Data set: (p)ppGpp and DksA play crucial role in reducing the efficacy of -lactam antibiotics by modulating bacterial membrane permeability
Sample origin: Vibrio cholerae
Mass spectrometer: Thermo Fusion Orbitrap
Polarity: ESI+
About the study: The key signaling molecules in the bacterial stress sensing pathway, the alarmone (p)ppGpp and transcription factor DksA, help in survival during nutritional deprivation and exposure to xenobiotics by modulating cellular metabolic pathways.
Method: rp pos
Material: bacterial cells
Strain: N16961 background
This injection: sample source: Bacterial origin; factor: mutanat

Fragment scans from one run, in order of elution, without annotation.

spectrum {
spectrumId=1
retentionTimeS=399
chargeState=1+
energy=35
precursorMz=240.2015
240.2028 / 1.000
73.8903 / 0.679
86.0587 / 0.664
219.7746 / 0.656
97.1227 / 0.652
212.8682 / 0.651
184.8290 / 0.622
190.0566 / 0.615
145.9084 / 0.586
}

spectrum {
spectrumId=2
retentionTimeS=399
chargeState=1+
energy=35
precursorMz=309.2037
309.2046 / 1.000
80.9481 / 0.206
222.1906 / 0.158
68.9277 / 0.133
140.1393 / 0.132
143.1282 / 0.132
270.9763 / 0.129
287.1151 / 0.125
267.0538 / 0.124
}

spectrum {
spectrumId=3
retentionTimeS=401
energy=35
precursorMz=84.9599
53.9102 / 1.000
78.0942 / 0.945
61.0140 / 0.897
67.8856 / 0.884
69.9984 / 0.877
60.0099 / 0.869
51.9561 / 0.858
63.0288 / 0.854
59.9062 / 0.813
67.0662 / 0.805
78.0228 / 0.796
59.0179 / 0.755
53.0303 / 0.747
72.9506 / 0.735
}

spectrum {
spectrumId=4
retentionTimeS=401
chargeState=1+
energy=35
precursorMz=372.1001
73.0472 / 1.000
91.0578 / 0.911
356.0719 / 0.759
286.0107 / 0.566
285.0108 / 0.423
269.9794 / 0.186
92.0573 / 0.164
268.9795 / 0.159
74.0466 / 0.149
74.0505 / 0.104
355.0713 / 0.088
92.0608 / 0.081
267.1100 / 0.055
209.7682 / 0.054
}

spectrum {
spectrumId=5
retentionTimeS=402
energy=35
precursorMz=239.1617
239.1629 / 1.000
81.0698 / 0.265
52.0471 / 0.210
158.2035 / 0.205
106.0032 / 0.195
111.9404 / 0.192
57.9651 / 0.186
}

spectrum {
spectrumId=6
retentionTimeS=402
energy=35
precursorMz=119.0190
114.1417 / 1.000
106.0910 / 0.980
50.5649 / 0.899
62.2183 / 0.873
50.0052 / 0.840
112.8028 / 0.830
114.4435 / 0.803
50.1614 / 0.779
}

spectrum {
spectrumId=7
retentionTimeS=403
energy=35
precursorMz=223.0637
209.0121 / 1.000
149.0238 / 0.576
73.0471 / 0.293
154.0942 / 0.247
57.0701 / 0.237
179.1623 / 0.224
80.0835 / 0.213
}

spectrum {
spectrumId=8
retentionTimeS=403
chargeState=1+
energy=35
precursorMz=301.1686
84.9600 / 1.000
301.1699 / 0.995
149.9873 / 0.459
149.9702 / 0.440
273.1732 / 0.426
149.9958 / 0.424
118.0826 / 0.415
56.9650 / 0.388
233.1434 / 0.387
254.0876 / 0.373
228.1530 / 0.369
109.0564 / 0.362
63.9973 / 0.344
109.9227 / 0.340
}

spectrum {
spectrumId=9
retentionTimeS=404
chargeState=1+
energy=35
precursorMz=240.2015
227.0062 / 1.000
208.1354 / 0.969
124.0923 / 0.959
130.9012 / 0.893
77.0456 / 0.779
53.9169 / 0.759
}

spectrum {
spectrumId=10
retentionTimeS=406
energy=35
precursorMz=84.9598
80.6297 / 1.000
54.3358 / 0.974
62.8213 / 0.926
}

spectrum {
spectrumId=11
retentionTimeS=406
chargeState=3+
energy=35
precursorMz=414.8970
104.0534 / 1.000
116.0711 / 0.967
217.1376 / 0.861
86.0969 / 0.852
499.7823 / 0.708
70.0656 / 0.672
500.2838 / 0.529
172.1161 / 0.498
556.3248 / 0.482
231.0982 / 0.430
556.8259 / 0.427
129.1028 / 0.411
84.0812 / 0.349
203.1034 / 0.312
}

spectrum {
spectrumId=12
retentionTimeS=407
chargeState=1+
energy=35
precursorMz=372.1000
73.0472 / 1.000
91.0579 / 0.905
356.0714 / 0.783
286.0107 / 0.586
285.0103 / 0.344
269.9785 / 0.252
92.0572 / 0.148
268.9796 / 0.145
74.0467 / 0.132
355.0710 / 0.112
129.0550 / 0.101
74.0506 / 0.078
300.0635 / 0.073
149.9949 / 0.072
}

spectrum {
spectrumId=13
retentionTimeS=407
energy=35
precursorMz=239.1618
239.1622 / 1.000
133.0167 / 0.399
154.8118 / 0.322
67.0161 / 0.307
214.8481 / 0.303
165.8979 / 0.297
141.0788 / 0.288
136.9803 / 0.286
}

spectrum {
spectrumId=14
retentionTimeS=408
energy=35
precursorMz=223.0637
209.0123 / 1.000
149.0241 / 0.451
223.0640 / 0.317
164.0734 / 0.211
67.0258 / 0.197
57.0701 / 0.196
195.0659 / 0.189
182.1427 / 0.185
59.9247 / 0.169
}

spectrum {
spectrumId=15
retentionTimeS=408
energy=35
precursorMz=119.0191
72.0811 / 1.000
98.4752 / 0.650
55.9531 / 0.645
58.5283 / 0.624
51.0395 / 0.603
53.7949 / 0.599
58.8153 / 0.550
57.1078 / 0.520
}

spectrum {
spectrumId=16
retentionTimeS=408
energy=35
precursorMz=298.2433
298.2447 / 1.000
149.9827 / 0.103
135.9951 / 0.097
65.9418 / 0.092
136.8547 / 0.089
219.7489 / 0.087
150.0079 / 0.086
149.9995 / 0.086
82.9353 / 0.084
}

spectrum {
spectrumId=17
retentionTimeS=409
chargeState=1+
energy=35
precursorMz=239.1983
239.1988 / 1.000
163.0571 / 0.092
82.0618 / 0.085
}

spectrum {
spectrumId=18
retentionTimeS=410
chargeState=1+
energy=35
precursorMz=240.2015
240.2030 / 1.000
60.9504 / 0.413
88.0091 / 0.409
92.0738 / 0.365
}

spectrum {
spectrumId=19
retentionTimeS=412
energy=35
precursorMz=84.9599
67.5912 / 1.000
66.4985 / 0.999
68.7418 / 0.990
53.9077 / 0.983
70.1547 / 0.886
}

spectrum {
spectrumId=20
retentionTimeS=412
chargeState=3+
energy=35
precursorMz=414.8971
104.0530 / 1.000
116.0709 / 0.933
217.1378 / 0.741
86.0967 / 0.651
70.0653 / 0.650
172.1161 / 0.637
556.3242 / 0.545
500.2823 / 0.536
231.0988 / 0.486
499.7809 / 0.402
556.8276 / 0.368
239.9829 / 0.325
728.6589 / 0.320
260.3649 / 0.317
}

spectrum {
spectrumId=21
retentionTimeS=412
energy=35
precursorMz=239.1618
239.1628 / 1.000
89.0603 / 0.243
86.8838 / 0.221
53.9472 / 0.209
}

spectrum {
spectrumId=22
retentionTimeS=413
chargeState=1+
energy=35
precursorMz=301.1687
84.9601 / 1.000
301.1697 / 0.910
56.9650 / 0.458
71.0484 / 0.393
57.9499 / 0.377
53.9776 / 0.372
163.1748 / 0.369
51.0286 / 0.366
}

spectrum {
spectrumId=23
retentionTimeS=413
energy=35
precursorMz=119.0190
114.5429 / 1.000
72.0811 / 0.936
60.4340 / 0.901
111.0508 / 0.898
79.3407 / 0.849
94.9981 / 0.805
70.6955 / 0.785
}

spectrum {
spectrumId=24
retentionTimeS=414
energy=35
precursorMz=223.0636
209.0124 / 1.000
149.0239 / 0.548
149.9931 / 0.439
223.0643 / 0.325
150.0010 / 0.247
73.0472 / 0.242
150.0105 / 0.239
157.9499 / 0.219
150.0178 / 0.215
95.0858 / 0.193
68.0860 / 0.186
181.9187 / 0.183
202.0748 / 0.176
}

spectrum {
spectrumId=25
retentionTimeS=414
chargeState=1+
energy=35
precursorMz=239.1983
239.1990 / 1.000
127.8614 / 0.089
169.1432 / 0.085
175.9877 / 0.085
53.0230 / 0.083
122.1349 / 0.082
53.9446 / 0.079
}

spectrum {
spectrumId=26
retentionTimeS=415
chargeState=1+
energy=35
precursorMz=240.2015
240.2025 / 1.000
132.0317 / 0.579
134.6061 / 0.574
63.3806 / 0.543
214.9516 / 0.526
58.5258 / 0.504
}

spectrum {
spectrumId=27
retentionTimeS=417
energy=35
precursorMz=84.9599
55.4798 / 1.000
51.8653 / 0.979
}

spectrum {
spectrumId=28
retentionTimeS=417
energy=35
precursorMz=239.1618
239.1628 / 1.000
62.0885 / 0.263
187.1391 / 0.258
198.2451 / 0.234
185.8765 / 0.222
226.1013 / 0.214
}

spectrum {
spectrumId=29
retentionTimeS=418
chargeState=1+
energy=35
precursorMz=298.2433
298.2446 / 1.000
83.1992 / 0.110
181.7585 / 0.100
131.5636 / 0.098
115.7703 / 0.096
252.6863 / 0.096
56.1319 / 0.094
183.4691 / 0.092
218.7786 / 0.092
232.7109 / 0.087
159.5833 / 0.086
}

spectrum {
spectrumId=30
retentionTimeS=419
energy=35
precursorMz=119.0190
91.0544 / 1.000
69.0703 / 0.860
95.3207 / 0.835
98.5278 / 0.825
59.0493 / 0.810
81.4133 / 0.775
98.5238 / 0.754
110.2673 / 0.739
116.1963 / 0.686
65.5672 / 0.626
}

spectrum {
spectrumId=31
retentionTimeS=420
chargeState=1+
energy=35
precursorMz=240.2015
127.0128 / 1.000
209.0550 / 0.329
240.2028 / 0.276
222.0863 / 0.231
222.8152 / 0.218
198.0681 / 0.189
181.9749 / 0.186
}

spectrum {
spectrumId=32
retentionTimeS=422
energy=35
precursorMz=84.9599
70.2636 / 1.000
53.9155 / 0.970
83.4595 / 0.880
61.6836 / 0.861
73.4133 / 0.854
54.9653 / 0.851
66.7371 / 0.826
50.7521 / 0.812
51.3326 / 0.713
}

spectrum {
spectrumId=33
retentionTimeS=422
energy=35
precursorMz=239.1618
239.1624 / 1.000
73.0469 / 0.307
201.1287 / 0.246
176.1496 / 0.222
175.9541 / 0.219
}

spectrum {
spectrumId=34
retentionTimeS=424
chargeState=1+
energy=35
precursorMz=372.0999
73.0472 / 1.000
91.0579 / 0.937
356.0714 / 0.745
286.0107 / 0.579
285.0105 / 0.482
355.0712 / 0.176
268.9797 / 0.175
92.0573 / 0.165
269.9796 / 0.153
74.0467 / 0.142
92.0610 / 0.112
268.0012 / 0.107
300.0639 / 0.090
74.0505 / 0.085
}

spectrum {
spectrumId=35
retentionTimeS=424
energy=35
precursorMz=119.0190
95.9529 / 1.000
80.6600 / 0.946
54.4742 / 0.922
69.0702 / 0.904
108.3076 / 0.875
81.1490 / 0.858
102.2551 / 0.849
95.3155 / 0.845
71.4852 / 0.836
69.6485 / 0.809
56.5622 / 0.799
61.1745 / 0.777
}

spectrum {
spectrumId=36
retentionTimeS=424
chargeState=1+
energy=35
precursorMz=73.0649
55.0545 / 1.000
73.0651 / 0.587
}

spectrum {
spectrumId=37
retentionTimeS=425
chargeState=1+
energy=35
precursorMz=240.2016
240.2014 / 1.000
119.7750 / 0.783
69.2777 / 0.720
85.7264 / 0.659
115.5129 / 0.651
126.7225 / 0.636
82.2929 / 0.635
115.5729 / 0.624
124.5130 / 0.618
91.8333 / 0.611
151.4093 / 0.599
118.1525 / 0.598
92.6991 / 0.594
81.8742 / 0.575
}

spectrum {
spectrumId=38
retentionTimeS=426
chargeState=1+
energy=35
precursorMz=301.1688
301.1693 / 1.000
84.9599 / 0.972
273.1740 / 0.447
56.9651 / 0.373
161.0128 / 0.327
137.0193 / 0.316
159.0065 / 0.308
65.0752 / 0.301
70.0085 / 0.296
}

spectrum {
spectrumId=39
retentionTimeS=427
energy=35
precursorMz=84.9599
61.8410 / 1.000
80.4417 / 0.980
51.1599 / 0.970
58.3975 / 0.925
55.7652 / 0.910
56.4432 / 0.907
}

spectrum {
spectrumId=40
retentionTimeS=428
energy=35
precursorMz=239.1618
239.1627 / 1.000
149.9924 / 0.517
149.9753 / 0.393
129.8263 / 0.383
104.8718 / 0.378
180.8391 / 0.369
149.9259 / 0.349
68.0312 / 0.318
150.0005 / 0.297
}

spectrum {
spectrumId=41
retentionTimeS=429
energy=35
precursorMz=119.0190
59.0493 / 1.000
72.0813 / 0.970
57.0033 / 0.916
51.9532 / 0.814
}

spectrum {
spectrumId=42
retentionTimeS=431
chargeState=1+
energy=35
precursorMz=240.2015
240.2026 / 1.000
80.0470 / 0.464
104.8483 / 0.411
88.0038 / 0.402
}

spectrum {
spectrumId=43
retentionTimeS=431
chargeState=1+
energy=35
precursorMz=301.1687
84.9600 / 1.000
301.1690 / 0.679
273.1747 / 0.320
80.9367 / 0.255
124.9955 / 0.252
90.8704 / 0.233
113.1445 / 0.229
55.0191 / 0.229
50.9608 / 0.219
}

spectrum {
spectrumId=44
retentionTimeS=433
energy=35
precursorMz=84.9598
63.4544 / 1.000
77.1912 / 0.984
58.1271 / 0.951
53.4294 / 0.867
82.9697 / 0.854
82.1005 / 0.809
78.1180 / 0.792
}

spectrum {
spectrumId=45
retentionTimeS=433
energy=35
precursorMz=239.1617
239.1624 / 1.000
183.1943 / 0.411
162.0396 / 0.391
80.9095 / 0.329
}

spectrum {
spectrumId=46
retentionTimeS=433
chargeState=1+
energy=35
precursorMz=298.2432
298.2444 / 1.000
149.9967 / 0.132
149.9704 / 0.116
149.9790 / 0.104
134.0189 / 0.098
106.0524 / 0.084
71.8771 / 0.079
}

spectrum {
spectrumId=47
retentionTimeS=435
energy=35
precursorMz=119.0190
91.0546 / 1.000
86.9930 / 0.793
96.0867 / 0.734
91.1067 / 0.624
}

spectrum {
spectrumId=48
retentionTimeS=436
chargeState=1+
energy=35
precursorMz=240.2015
240.2025 / 1.000
235.8220 / 0.696
60.0661 / 0.579
136.0941 / 0.541
61.0226 / 0.524
}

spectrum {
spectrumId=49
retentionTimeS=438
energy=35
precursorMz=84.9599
75.1104 / 1.000
78.3490 / 0.991
57.7123 / 0.892
}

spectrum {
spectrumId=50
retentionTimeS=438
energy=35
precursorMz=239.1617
239.1625 / 1.000
81.8926 / 0.214
65.9080 / 0.197
119.1123 / 0.195
73.0470 / 0.189
143.0874 / 0.183
75.8879 / 0.181
196.0553 / 0.176
190.1935 / 0.171
98.9890 / 0.164
}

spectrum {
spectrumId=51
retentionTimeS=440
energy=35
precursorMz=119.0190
72.0810 / 1.000
91.0546 / 0.870
109.9623 / 0.775
85.0958 / 0.714
85.9191 / 0.697
}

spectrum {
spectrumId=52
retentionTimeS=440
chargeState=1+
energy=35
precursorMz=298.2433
298.2445 / 1.000
170.0150 / 0.107
51.0798 / 0.088
89.0276 / 0.087
}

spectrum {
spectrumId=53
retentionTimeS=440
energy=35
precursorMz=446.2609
360.0302 / 1.000
73.0472 / 0.897
91.0578 / 0.656
359.0298 / 0.377
149.0455 / 0.311
167.0559 / 0.299
342.0192 / 0.176
430.0906 / 0.166
225.0439 / 0.147
325.9874 / 0.127
226.0433 / 0.125
150.0442 / 0.117
74.0468 / 0.100
92.0572 / 0.090
}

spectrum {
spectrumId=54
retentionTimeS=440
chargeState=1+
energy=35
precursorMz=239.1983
239.1990 / 1.000
81.0702 / 0.109
141.1735 / 0.077
214.1284 / 0.072
}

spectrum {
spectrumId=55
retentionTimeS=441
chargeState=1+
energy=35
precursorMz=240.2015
240.2020 / 1.000
163.1903 / 0.733
165.1604 / 0.651
221.0439 / 0.606
}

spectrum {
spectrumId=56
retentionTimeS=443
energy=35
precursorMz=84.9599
62.5960 / 1.000
53.8087 / 0.998
54.7598 / 0.950
68.1953 / 0.865
67.5317 / 0.863
}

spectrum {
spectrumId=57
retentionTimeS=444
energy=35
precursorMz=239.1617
239.1629 / 1.000
73.0470 / 0.224
89.1050 / 0.223
60.9719 / 0.194
136.8281 / 0.189
}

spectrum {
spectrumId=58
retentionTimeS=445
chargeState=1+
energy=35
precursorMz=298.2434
298.2445 / 1.000
69.1015 / 0.086
161.0037 / 0.080
184.2224 / 0.080
294.7419 / 0.079
132.0920 / 0.078
50.0057 / 0.077
}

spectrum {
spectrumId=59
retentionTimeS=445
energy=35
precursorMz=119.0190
61.0341 / 1.000
52.9375 / 0.992
53.9271 / 0.978
52.9458 / 0.914
92.0871 / 0.908
69.9513 / 0.906
63.0080 / 0.808
}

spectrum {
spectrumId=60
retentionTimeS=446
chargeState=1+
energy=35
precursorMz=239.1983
239.1991 / 1.000
104.0181 / 0.085
184.9810 / 0.083
102.8654 / 0.076
81.8754 / 0.071
87.8786 / 0.071
187.0294 / 0.071
181.1035 / 0.067
63.0413 / 0.067
}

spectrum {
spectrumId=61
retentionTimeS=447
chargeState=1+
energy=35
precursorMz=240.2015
240.2027 / 1.000
215.8303 / 0.748
210.0441 / 0.727
230.9256 / 0.706
67.0523 / 0.684
}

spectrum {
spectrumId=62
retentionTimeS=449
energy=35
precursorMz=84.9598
51.5079 / 1.000
57.2803 / 0.938
53.5808 / 0.907
}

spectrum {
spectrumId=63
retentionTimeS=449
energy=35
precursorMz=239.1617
239.1631 / 1.000
119.0862 / 0.187
}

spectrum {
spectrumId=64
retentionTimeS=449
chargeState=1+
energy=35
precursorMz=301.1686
301.1699 / 1.000
84.9599 / 0.833
290.4996 / 0.262
109.5394 / 0.252
59.2503 / 0.238
77.4394 / 0.236
205.4150 / 0.231
64.5697 / 0.231
63.8340 / 0.229
115.7310 / 0.225
79.2004 / 0.218
55.4917 / 0.210
}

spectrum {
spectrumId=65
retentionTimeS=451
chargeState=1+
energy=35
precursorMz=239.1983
239.1990 / 1.000
79.9932 / 0.084
68.9103 / 0.083
185.1926 / 0.079
81.0702 / 0.078
}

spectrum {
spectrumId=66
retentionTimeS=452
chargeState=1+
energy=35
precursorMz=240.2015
173.5469 / 1.000
240.2025 / 0.973
127.5580 / 0.437
62.4807 / 0.429
109.8530 / 0.412
180.4705 / 0.391
143.6942 / 0.387
208.5496 / 0.368
62.7303 / 0.367
69.5944 / 0.363
171.0890 / 0.363
70.4095 / 0.344
82.4727 / 0.338
66.5897 / 0.334
}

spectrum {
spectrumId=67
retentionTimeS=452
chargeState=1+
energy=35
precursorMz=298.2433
298.2446 / 1.000
79.9186 / 0.087
194.0232 / 0.077
105.9007 / 0.075
77.0282 / 0.070
63.0778 / 0.068
}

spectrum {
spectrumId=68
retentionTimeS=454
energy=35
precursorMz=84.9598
80.0836 / 1.000
72.8863 / 0.945
73.0959 / 0.876
56.9650 / 0.786
}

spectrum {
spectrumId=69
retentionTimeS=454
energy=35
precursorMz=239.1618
239.1624 / 1.000
128.0508 / 0.206
154.9751 / 0.185
102.0156 / 0.175
106.0027 / 0.174
179.2331 / 0.168
}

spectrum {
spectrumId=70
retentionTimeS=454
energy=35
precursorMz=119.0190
87.0807 / 1.000
102.7289 / 0.720
56.1837 / 0.698
87.5224 / 0.653
109.2637 / 0.634
}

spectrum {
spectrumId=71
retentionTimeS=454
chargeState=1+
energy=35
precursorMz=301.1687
84.9600 / 1.000
301.1694 / 0.734
149.9962 / 0.508
149.9792 / 0.405
273.1743 / 0.398
150.0058 / 0.396
73.9853 / 0.393
161.0129 / 0.391
233.2403 / 0.337
110.8651 / 0.270
96.9299 / 0.263
73.9032 / 0.258
}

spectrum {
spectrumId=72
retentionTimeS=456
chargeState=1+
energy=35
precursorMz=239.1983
239.1990 / 1.000
194.1599 / 0.075
68.8955 / 0.074
}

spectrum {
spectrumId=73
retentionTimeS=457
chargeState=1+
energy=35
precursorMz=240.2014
240.2032 / 1.000
169.0267 / 0.577
84.7863 / 0.533
115.7264 / 0.506
116.6544 / 0.481
55.7084 / 0.470
108.1649 / 0.430
55.1948 / 0.409
53.0835 / 0.395
}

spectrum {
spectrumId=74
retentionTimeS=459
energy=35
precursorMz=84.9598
72.6095 / 1.000
53.8971 / 0.984
81.4961 / 0.910
55.3582 / 0.862
63.6803 / 0.851
53.0137 / 0.812
}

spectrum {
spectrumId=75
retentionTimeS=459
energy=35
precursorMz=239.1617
239.1621 / 1.000
81.0399 / 0.240
73.8869 / 0.216
94.0724 / 0.210
51.0061 / 0.200
}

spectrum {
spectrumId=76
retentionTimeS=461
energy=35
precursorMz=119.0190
62.3447 / 1.000
74.0640 / 0.931
77.7531 / 0.876
59.6988 / 0.864
51.6618 / 0.861
}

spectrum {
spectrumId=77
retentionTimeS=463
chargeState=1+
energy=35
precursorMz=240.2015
240.2022 / 1.000
169.1598 / 0.586
60.8922 / 0.521
235.9082 / 0.520
139.1710 / 0.496
70.0189 / 0.472
}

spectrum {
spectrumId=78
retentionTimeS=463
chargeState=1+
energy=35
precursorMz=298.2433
298.2446 / 1.000
149.9961 / 0.114
149.9703 / 0.089
149.9787 / 0.088
170.1150 / 0.085
64.9670 / 0.081
260.1399 / 0.079
211.9473 / 0.068
61.0722 / 0.061
}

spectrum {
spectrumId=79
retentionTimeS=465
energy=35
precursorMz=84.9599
66.5266 / 1.000
77.8622 / 0.961
53.8872 / 0.935
61.1075 / 0.913
53.5689 / 0.848
69.9147 / 0.810
}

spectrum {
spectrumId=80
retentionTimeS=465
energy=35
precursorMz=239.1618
239.1627 / 1.000
53.9283 / 0.275
}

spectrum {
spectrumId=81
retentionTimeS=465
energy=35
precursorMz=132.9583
105.0038 / 1.000
73.0652 / 0.898
119.0193 / 0.727
86.9932 / 0.556
68.9824 / 0.480
123.0143 / 0.143
68.9107 / 0.111
72.0678 / 0.106
}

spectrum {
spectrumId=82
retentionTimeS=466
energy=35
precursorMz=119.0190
95.5451 / 1.000
57.5036 / 0.976
97.2714 / 0.964
56.8841 / 0.878
51.0174 / 0.863
84.9053 / 0.855
65.3723 / 0.843
64.3480 / 0.830
97.5926 / 0.809
58.5056 / 0.793
}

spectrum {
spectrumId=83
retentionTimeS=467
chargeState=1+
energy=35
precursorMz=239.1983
239.1991 / 1.000
81.0702 / 0.076
60.9727 / 0.064
}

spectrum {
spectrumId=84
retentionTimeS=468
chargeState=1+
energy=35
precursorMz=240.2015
240.2026 / 1.000
69.6857 / 0.478
51.4271 / 0.372
92.7748 / 0.363
156.6891 / 0.362
128.6702 / 0.359
52.0876 / 0.353
110.5283 / 0.345
210.2959 / 0.332
77.6583 / 0.315
}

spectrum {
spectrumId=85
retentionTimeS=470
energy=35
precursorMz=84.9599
60.3489 / 1.000
53.6305 / 0.993
54.1371 / 0.881
53.9810 / 0.860
82.1500 / 0.824
65.0102 / 0.783
}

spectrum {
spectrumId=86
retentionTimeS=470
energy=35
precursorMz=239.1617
239.1628 / 1.000
56.0720 / 0.215
53.9040 / 0.208
}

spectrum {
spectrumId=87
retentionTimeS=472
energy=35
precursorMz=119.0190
69.0703 / 1.000
113.6826 / 0.628
61.9520 / 0.523
92.9862 / 0.516
}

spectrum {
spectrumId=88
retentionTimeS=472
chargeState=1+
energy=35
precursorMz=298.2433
298.2447 / 1.000
287.3878 / 0.087
80.1466 / 0.076
54.6434 / 0.073
57.3521 / 0.072
81.7305 / 0.070
66.8371 / 0.065
109.9746 / 0.064
}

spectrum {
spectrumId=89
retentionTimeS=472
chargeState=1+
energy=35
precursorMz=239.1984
239.1989 / 1.000
88.0934 / 0.080
179.2278 / 0.077
71.9223 / 0.071
}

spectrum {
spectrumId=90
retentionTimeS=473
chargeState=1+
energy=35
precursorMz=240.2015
240.2026 / 1.000
136.0440 / 0.399
225.8692 / 0.392
224.1865 / 0.384
90.9122 / 0.367
112.0363 / 0.354
67.0706 / 0.352
}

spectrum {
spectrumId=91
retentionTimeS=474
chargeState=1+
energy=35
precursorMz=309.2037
309.2045 / 1.000
80.9482 / 0.252
107.9673 / 0.141
99.9098 / 0.102
77.9887 / 0.096
190.8875 / 0.095
59.0496 / 0.094
195.8164 / 0.094
55.0775 / 0.086
}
